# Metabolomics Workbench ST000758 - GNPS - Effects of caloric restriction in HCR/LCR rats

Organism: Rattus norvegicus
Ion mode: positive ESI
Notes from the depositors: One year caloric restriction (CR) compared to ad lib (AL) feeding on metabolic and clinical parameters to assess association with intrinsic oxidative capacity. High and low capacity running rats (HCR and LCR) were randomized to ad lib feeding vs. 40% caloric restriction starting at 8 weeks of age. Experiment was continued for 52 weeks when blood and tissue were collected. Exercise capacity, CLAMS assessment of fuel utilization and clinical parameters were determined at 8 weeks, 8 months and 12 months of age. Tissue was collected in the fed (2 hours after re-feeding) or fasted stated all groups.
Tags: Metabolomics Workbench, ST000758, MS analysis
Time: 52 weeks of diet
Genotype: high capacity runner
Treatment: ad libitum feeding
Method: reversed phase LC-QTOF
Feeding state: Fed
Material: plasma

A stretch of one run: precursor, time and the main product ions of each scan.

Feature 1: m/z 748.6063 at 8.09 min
748.605[100]
475.340[29]
577.515[25]
369.351[20]
397.381[16]
731.574[14]
449.324[11]
695.571[7]
713.579[6]
395.361[4]
603.522[3]
370.353[2]
317.213[2]
607.565[2]
629.544[2]
184.074[2]
685.548[2]
371.360[2]
451.337[1]
339.289[1]
563.502[1]
287.273[1]

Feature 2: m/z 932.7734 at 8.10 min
879.735[100]
219.174[31]
897.735[24]
876.552[24]
255.138[16]
820.488[14]
311.201[8]
595.471[8]
764.429[5]
915.689[5]
199.074[5]
575.500[3]
617.504[3]
615.482[3]
641.438[3]
915.724[3]
597.483[2]
577.520[2]
601.517[2]
549.487[2]
619.512[2]
613.476[2]

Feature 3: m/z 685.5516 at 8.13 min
369.350[100]
685.553[65]
430.086[33]
317.210[23]
429.088[15]
341.016[13]
342.018[12]
355.069[9]
356.070[8]
221.085[4]
161.133[4]
147.117[4]
243.207[3]
667.553[3]
175.148[3]
233.228[3]
257.229[3]
267.001[2]
215.180[2]
281.051[2]
282.048[2]
360.028[2]

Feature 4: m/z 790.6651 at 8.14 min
491.371[100]
493.387[83]
601.515[58]
773.616[46]
88.113[39]
184.074[37]
517.384[28]
519.401[13]
575.508[9]
516.372[6]
755.606[6]
492.376[5]
490.371[4]

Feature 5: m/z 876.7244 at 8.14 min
876.721[100]
841.681[35]
717.559[19]
547.468[17]
613.477[16]
561.448[11]
823.677[7]
489.357[5]
587.466[4]
585.451[3]
577.516[3]
727.582[2]
277.218[2]
549.488[2]
859.668[2]
615.501[1]
559.455[1]
813.694[1]
589.483[1]
575.500[1]
645.540[1]
184.072[1]

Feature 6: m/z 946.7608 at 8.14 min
946.759[100]
911.725[22]
893.716[14]
577.513[9]
629.477[7]
655.490[5]
603.534[5]
929.717[4]
575.495[3]
631.488[3]
576.497[2]
601.514[2]
875.706[2]
619.543[2]
928.736[2]
613.477[2]
773.625[2]
633.506[2]
611.462[2]
578.515[2]
627.470[1]
647.494[1]

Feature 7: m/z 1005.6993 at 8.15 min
1005.702[100]
932.609[17]
311.202[13]
876.543[12]
219.175[10]
255.139[7]
820.486[5]
952.736[4]
970.754[3]
988.671[3]
367.268[2]
988.716[2]
423.331[2]
199.078[2]
578.516[2]
577.509[1]
658.389[1]
820.532[1]
988.745[1]
764.427[1]
714.442[1]
1002.505[1]

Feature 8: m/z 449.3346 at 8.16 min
449.341[100]
59.064[91]

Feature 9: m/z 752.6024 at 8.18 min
752.601[100]
577.513[35]
369.351[28]
479.334[20]
453.319[13]
383.365[13]
717.560[3]
370.349[2]
717.600[2]
563.496[2]
243.208[2]
735.609[2]
605.528[2]
551.492[1]
461.357[1]
233.228[1]
317.214[1]
699.571[1]
371.359[1]
259.242[1]
478.360[1]
411.306[1]

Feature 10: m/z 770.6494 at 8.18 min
577.517[100]
735.611[30]
437.325[29]
411.306[16]
369.349[7]
703.552[5]
371.359[3]
399.381[2]

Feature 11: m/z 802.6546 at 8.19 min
184.073[100]
785.622[95]
529.386[62]
505.384[29]
575.501[28]
503.369[14]
185.077[12]
577.511[7]
601.520[5]
576.506[5]
800.108[4]
369.349[3]

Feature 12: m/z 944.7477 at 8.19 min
944.751[100]
909.707[19]
575.501[14]
577.515[12]
891.702[9]
927.724[6]
653.473[6]
645.470[3]
413.266[3]
551.501[2]
926.736[2]
635.458[2]
601.513[2]
629.471[2]
414.268[2]
927.686[2]
741.600[2]
908.759[2]
313.273[1]
627.450[1]
603.532[1]
601.535[1]
